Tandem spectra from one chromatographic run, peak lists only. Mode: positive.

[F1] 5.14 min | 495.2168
40-100%: 105.0044 493.3114 495.2174
10-40%: 211.0613
0-10%: 106.0095 130.9760 321.0835 439.1531 478.2127

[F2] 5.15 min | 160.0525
40-100%: 130.0386
10-40%: 92.9888 115.0266 117.0297 132.0545 143.0486 160.0511
0-10%: 105.0385 111.9985 112.9647 146.0483

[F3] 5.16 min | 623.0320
40-100%: 540.0042 623.0314
10-40%: 331.9438 393.9631 413.9704 415.9659 455.9835 475.9891 477.9856 541.0098 558.0148
0-10%: 269.9235 289.9299 290.9155 291.9275 311.9373 329.9471 351.9513 353.9465 373.9563 395.9588 457.9791

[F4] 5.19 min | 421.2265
40-100%: 130.9746 146.9576 148.9883 321.1330 419.2343 421.2253
10-40%: 98.9442 112.9620 166.9993 203.0239 221.0397 393.9604 419.1815
0-10%: 131.9792 211.1255 351.9467

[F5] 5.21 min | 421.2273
40-100%: 130.9750 146.9577 148.9873 321.1328 421.2256
10-40%: 112.9630 164.9676 166.9999 211.1246 221.0369 247.9282 287.9354 289.9307 322.1353 331.9452 393.9628 413.9701 415.9549 419.1738
0-10%: 187.0678

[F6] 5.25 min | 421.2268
40-100%: 130.9746
10-40%: 98.9424 112.9602 146.9565 148.9877 166.9998 211.1258 221.0367 321.1346 393.9627 413.9712 421.2233
0-10%: 74.9387 118.9752 223.0329 287.9303 351.9460 373.9576 391.9659

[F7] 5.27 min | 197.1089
40-100%: 98.0288 124.0842 154.0490 169.1109
10-40%: 70.0296 72.0450 100.0460 141.1139 153.0414 155.0555 197.1086
0-10%: 99.0318 111.9997 112.9615 195.0979

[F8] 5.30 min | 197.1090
40-100%: 98.0292 124.0844 154.0486 197.1093
10-40%: 70.0300 72.0462 153.0413 169.1115
0-10%: 91.0204 108.0227 126.0530 137.0431 141.1146 152.0817 180.0806

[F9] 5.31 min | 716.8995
40-100%: 176.0158 247.0588
10-40%: 86.0638 129.0747 148.0188 187.1253 194.9849 199.1588 201.1050 219.0653 229.1014 249.0556 258.0928 286.1293 300.1405 318.1005 369.1291 415.1206 433.1345
0-10%: 178.0121 254.0995 546.2152

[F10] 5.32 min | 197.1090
40-100%: 98.0283 154.0501
10-40%: 70.0305 72.0450 124.0846 137.0443 141.1125 153.0420 169.1109 197.1083
0-10%: 68.0125 92.9893 99.0351 111.9952 148.9867 149.0830 180.0808

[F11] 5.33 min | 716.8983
40-100%: 176.0153 201.1042 247.0585
10-40%: 86.0632 129.0747 194.9847 199.1602 219.0657 229.1049 248.0621 258.0953 284.1456 286.1245 300.1418 318.1004 415.1206 433.1360
0-10%: 159.0657 189.0686 231.0615 528.2067 546.2230

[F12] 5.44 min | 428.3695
40-100%: 309.2676
10-40%: 310.2727 428.3708
0-10%: 215.1222 223.0309 324.3091

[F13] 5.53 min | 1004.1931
40-100%: 344.1485
10-40%: 212.0821 345.1492 1004.1978
0-10%: 327.1239 346.1469 473.2018 509.1709 510.1685 510.3400 644.2776

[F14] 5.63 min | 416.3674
40-100%: 132.0748 311.2828
10-40%: 283.2506 312.2855 416.3657
0-10%: 67.0184 70.0293 84.0496 88.0428 114.0619 150.0849 284.2551 297.2711 313.2621

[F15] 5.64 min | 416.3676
40-100%: 132.0752 311.2849
10-40%: 88.0424 150.0871 312.2899 416.3654
0-10%: 114.0627 133.0765 135.0536 283.2526 297.2631

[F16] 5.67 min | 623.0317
40-100%: 540.0045 623.0313
10-40%: 331.9429 351.9520 393.9632 413.9700 415.9659 455.9829 475.9899 477.9860 558.0147
0-10%: 125.9638 269.9240 289.9308 290.9151 291.9244 311.9381 353.9465 373.9560 395.9591 457.9771 541.0062

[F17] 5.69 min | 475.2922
40-100%: 251.0316 307.0980 363.1629
10-40%: 252.0349 308.1011 364.1662
0-10%: 309.1039 419.2304

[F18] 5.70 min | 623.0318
40-100%: 540.0038 623.0317
10-40%: 331.9431 393.9640 413.9709 415.9658 455.9825 475.9898 477.9851 558.0150
0-10%: 125.9646 289.9299 351.9506 353.9481 373.9561 457.9798 478.9839 541.0052

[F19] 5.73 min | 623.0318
40-100%: 540.0041 623.0325
10-40%: 331.9442 351.9513 393.9642 413.9697 415.9655 455.9818 475.9899 477.9860 541.0068 558.0154
0-10%: 269.9231 287.9364 289.9313 291.9258 311.9364 333.9409 353.9469 373.9557 457.9792 478.9864

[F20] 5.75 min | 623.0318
40-100%: 540.0045 623.0319
10-40%: 331.9441 393.9633 413.9709 415.9666 455.9830 475.9902 477.9849 558.0143
0-10%: 125.9633 269.9235 289.9305 290.9132 329.9477 333.9378 351.9518 353.9473 457.9786 478.9861 541.0078 559.0194

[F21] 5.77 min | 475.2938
40-100%: 251.0316 307.0973 363.1621
10-40%: 252.0353 308.0996 364.1667
0-10%: 229.1405 325.1090 419.2225 420.2351

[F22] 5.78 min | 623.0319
40-100%: 477.9849 540.0042 623.0317
10-40%: 331.9434 393.9638 413.9704 415.9666 455.9827 475.9904 541.0054 558.0159
0-10%: 269.9232 287.9351 289.9313 290.9164 291.9269 351.9519 352.9343 353.9467 373.9549 395.9594 457.9798

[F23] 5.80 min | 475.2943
40-100%: 251.0326 307.0987 363.1619
10-40%: 252.0349 308.1026 364.1654
0-10%: 147.0904 155.0850 174.9899 195.0657 229.1365 253.0393 269.0458 299.0475 419.2270 420.2308

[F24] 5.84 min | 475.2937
40-100%: 251.0316 307.0975 363.1644
10-40%: 252.0351 308.1013 364.1660
0-10%: 229.1340 269.0428 325.1100 419.2263

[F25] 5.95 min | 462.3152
40-100%: 462.3138
0-10%: 225.0260 299.0574 350.1825

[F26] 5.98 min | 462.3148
40-100%: 462.3127
10-40%: 350.1855
0-10%: 299.0541 459.3504

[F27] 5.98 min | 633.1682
40-100%: 633.1682
0-10%: 183.1296 215.1187 353.2596

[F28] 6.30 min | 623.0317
40-100%: 477.9855 540.0039 623.0320
10-40%: 331.9439 351.9519 393.9637 413.9704 415.9656 455.9826 475.9889 541.0081 558.0148
0-10%: 125.9640 269.9235 287.9357 289.9320 290.9154 329.9468 353.9478 373.9543 395.9589 457.9803

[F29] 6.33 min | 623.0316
40-100%: 540.0038 623.0307
10-40%: 331.9434 393.9633 413.9711 415.9667 455.9821 475.9894 477.9851 541.0068 558.0156
0-10%: 125.9642 269.9239 287.9346 289.9326 291.9268 329.9493 349.9554 351.9503 353.9463 395.9563 457.9782

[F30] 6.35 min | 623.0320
40-100%: 477.9857 540.0043 623.0317
10-40%: 331.9438 393.9634 413.9708 415.9656 455.9822 475.9900 558.0149
0-10%: 269.9228 274.9176 287.9356 289.9306 290.9147 291.9269 329.9474 333.9406 351.9507 353.9466 457.9773 541.0065

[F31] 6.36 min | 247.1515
40-100%: 124.0597
10-40%: 120.0528 125.0629 148.0641 165.0877
0-10%: 98.0281 107.0289 149.0620 154.0508 155.0510 172.0881 181.0764

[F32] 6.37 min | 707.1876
40-100%: 707.1881
0-10%: 184.0519 341.2547 537.4834 538.4968 704.4690

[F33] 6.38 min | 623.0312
40-100%: 540.0043 623.0318
10-40%: 331.9438 393.9635 413.9700 415.9666 455.9821 475.9906 477.9857 558.0151
0-10%: 269.9238 287.9344 289.9304 290.9144 291.9263 351.9505 353.9463 373.9584 457.9798 478.9816 541.0057

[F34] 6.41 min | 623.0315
40-100%: 477.9853 540.0048 623.0320
10-40%: 331.9437 393.9632 413.9707 415.9661 455.9834 475.9906 558.0154
0-10%: 269.9229 287.9353 289.9304 290.9153 291.9275 333.9399 351.9502 353.9462 373.9585 395.9598 457.9812 541.0070

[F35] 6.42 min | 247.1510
40-100%: 124.0592
10-40%: 98.0286 120.0525 148.0628 154.0503
0-10%: 83.0260 107.0317 125.0625 165.0906

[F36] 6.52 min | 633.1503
40-100%: 633.1505
0-10%: 223.0455 251.1137 284.9946 300.0470 301.0452 355.0582 356.0651 357.0591 358.0729 360.0299 373.0916 430.0893 537.4873

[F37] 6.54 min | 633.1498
40-100%: 633.1505
0-10%: 209.0098 223.0463 224.0457 225.0396 226.0302 227.0308 266.9846 284.9960 285.9941 286.9958 299.0496 300.0555 301.0499 341.1719 355.0645 356.0621 357.0572 359.0227 360.0175 361.0217 372.0963

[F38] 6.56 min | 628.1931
40-100%: 223.0469 284.9967 299.0494 355.0602
10-40%: 224.0486 225.0251 281.0377 285.9979 300.0500 356.0613 357.0593 359.0204 371.0912 372.0956 625.0368
0-10%: 149.0197 167.0342 266.9856 301.0519 358.0604 360.0211 429.0820

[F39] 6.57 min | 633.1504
40-100%: 633.1500
0-10%: 223.0453 224.0468 225.0392 227.0244 268.9798 283.0352 284.9959 285.9955 286.9933 299.0524 300.0530 301.0496 343.0069 355.0636 356.0614 357.0600 358.0609 359.0170 361.0185 371.0918 373.0909

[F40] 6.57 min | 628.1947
40-100%: 284.9969 299.0509 355.0612
10-40%: 223.0466 224.0467 225.0265 266.9832 281.0398 285.9956 300.0497 356.0628 357.0603 359.0210 372.0961
0-10%: 73.0112 167.0312 297.0765 301.0479 303.0081 360.0196 371.0912 625.0381

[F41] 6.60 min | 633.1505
40-100%: 633.1503
10-40%: 357.0594
0-10%: 73.0123 207.0108 223.0463 224.0479 225.0299 225.0415 227.0222 284.9984 285.9958 286.9947 299.0507 300.0506 301.0483 355.0611 356.0614 358.0598 359.0210 360.0190 361.0251 373.0880

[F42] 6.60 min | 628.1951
40-100%: 223.0463 284.9970 299.0497 355.0614
10-40%: 73.0119 149.0202 224.0464 225.0264 226.0238 266.9857 285.9958 300.0514 356.0626 357.0584 359.0201 360.0214 371.0941 625.0330
0-10%: 281.0370 301.0502 341.0092 372.0961

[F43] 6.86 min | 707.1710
40-100%: 707.1683
10-40%: 355.0615
0-10%: 184.8666 194.9852 223.0458 224.0473 284.9989 286.9949 299.0501 300.0480 301.0469 356.0603 357.0583 359.0173 360.0162 361.0191 371.0991 373.0825 429.0839 523.4716 537.4892 538.5001

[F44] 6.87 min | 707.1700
40-100%: 707.1695
0-10%: 167.0332 194.9834 223.0437 225.0418 285.0005 285.9969 299.0516 300.0467 301.0461 355.0627 356.0601 357.0596 358.0566 359.0223 360.0222 361.0139 373.0851 429.0839 431.0835 447.1031 537.4898

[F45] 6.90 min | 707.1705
40-100%: 707.1697
0-10%: 167.0329 223.0464 224.0477 225.0407 284.9965 285.9991 286.9945 299.0508 300.0495 301.0483 341.0089 355.0616 356.0630 357.0598 358.0585 359.0192 360.0216 361.0172 371.0909 373.0899 537.4818

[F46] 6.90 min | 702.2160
40-100%: 299.0486 355.0616 359.0196
10-40%: 223.0463 224.0474 225.0273 281.0364 284.9965 297.0694 341.0046 356.0632 357.0594 360.0201 371.0940 429.0822 430.0851
0-10%: 167.0337 194.9835 300.0499 372.0931 373.0805 431.0795

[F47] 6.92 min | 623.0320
40-100%: 540.0043 623.0320
10-40%: 331.9437 393.9634 413.9702 415.9666 455.9834 475.9903 477.9858 558.0161
0-10%: 125.9647 269.9232 287.9357 289.9309 290.9155 333.9399 351.9505 353.9467 373.9563 395.9612 457.9789 541.0048

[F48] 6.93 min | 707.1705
40-100%: 707.1693
10-40%: 357.0580
0-10%: 223.0475 225.0446 268.9799 284.9992 285.9977 286.9944 299.0517 300.0525 301.0488 355.0615 356.0608 358.0579 359.0179 360.0214 361.0153 371.0979 372.0877 373.0921 431.0806 537.4825

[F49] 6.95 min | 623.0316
40-100%: 540.0045 623.0312
10-40%: 331.9436 393.9633 413.9707 415.9662 455.9825 475.9904 477.9851 558.0157
0-10%: 269.9247 287.9356 289.9303 290.9153 291.9260 311.9372 333.9395 351.9502 353.9464 395.9583 457.9802 541.0071

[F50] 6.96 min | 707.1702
40-100%: 707.1685
10-40%: 194.9821 357.0535
0-10%: 95.0531 223.0440 225.0447 268.9880 286.9875 299.0502 301.0547 343.0121 355.0594 356.0616 358.0559 360.0230 361.0152 373.0899 431.0813 537.4830 538.4883 705.3752

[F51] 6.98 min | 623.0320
40-100%: 540.0038 623.0323
10-40%: 331.9440 393.9632 413.9695 415.9658 455.9824 475.9894 477.9854 558.0154
0-10%: 125.9635 269.9231 287.9341 289.9305 333.9392 351.9518 353.9471 373.9583 395.9590 457.9763 478.9854 541.0056

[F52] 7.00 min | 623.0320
40-100%: 540.0037 623.0319
10-40%: 331.9448 393.9634 413.9706 415.9660 455.9829 475.9900 477.9852 558.0160
0-10%: 269.9252 289.9305 290.9146 291.9268 329.9473 333.9394 351.9502 353.9457 373.9568 457.9791 478.9818 541.0065

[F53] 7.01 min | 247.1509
40-100%: 124.0592
10-40%: 107.0306 148.0622
0-10%: 83.0258 120.0513 125.0616 154.0506 165.0900

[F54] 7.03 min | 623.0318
40-100%: 540.0038 623.0322
10-40%: 331.9434 393.9639 413.9703 415.9657 455.9821 475.9893 477.9852 558.0154
0-10%: 269.9228 287.9357 289.9308 291.9270 329.9474 351.9512 353.9477 373.9578 395.9594 457.9793 478.9838 541.0057

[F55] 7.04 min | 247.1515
40-100%: 124.0594
10-40%: 120.0538 148.0624
0-10%: 98.0302 107.0321 125.0592 154.0502 165.0920

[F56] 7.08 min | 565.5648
40-100%: 282.2657 310.2990
10-40%: 299.2942 309.3123 311.3017 327.3272
0-10%: 171.0391 281.2796 283.2684 284.2824 284.7984 300.2964 312.3198 328.3340

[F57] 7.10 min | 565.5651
40-100%: 282.2668 310.3003
10-40%: 281.2827 283.2687 299.2945 309.3123 311.3036 327.3272
0-10%: 123.0886 267.2630 277.1232 284.2728 312.3101 328.3289 563.3633 565.5647

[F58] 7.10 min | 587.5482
40-100%: 587.5479
10-40%: 558.0120
0-10%: 171.0426 180.0687 437.1913 455.9731 585.4322 585.4849

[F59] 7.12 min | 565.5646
40-100%: 282.2661 310.2999
10-40%: 281.2822 283.2693 299.2932 309.3143 311.3018 327.3276
0-10%: 95.0554 123.0113 284.2788 312.3179 328.3314 563.3684 565.5692

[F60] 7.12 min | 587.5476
40-100%: 587.5482
10-40%: 558.0128
0-10%: 184.8678 211.1271 283.2532 437.1893 585.3558 585.4388 586.0424

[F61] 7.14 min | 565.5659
40-100%: 282.2666 310.2992
10-40%: 281.2844 283.2686 299.2927 309.3158 311.3037 327.3255
0-10%: 284.2786 300.2989 312.2859 328.3258

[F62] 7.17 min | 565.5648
40-100%: 282.2664 310.3005
10-40%: 281.2820 283.2688 299.2928 309.3163 311.3027 327.3263
0-10%: 284.2799 300.2977 312.3118 328.3327 565.5730

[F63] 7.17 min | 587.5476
40-100%: 587.5484
10-40%: 558.0139
0-10%: 196.9738 455.9825 559.0239 585.4768

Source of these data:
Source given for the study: Skin microbe isolates
Mass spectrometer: impact HD
Sample: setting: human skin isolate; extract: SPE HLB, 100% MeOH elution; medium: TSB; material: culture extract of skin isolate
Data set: Human Skin Microbiome Isolates
Keywords: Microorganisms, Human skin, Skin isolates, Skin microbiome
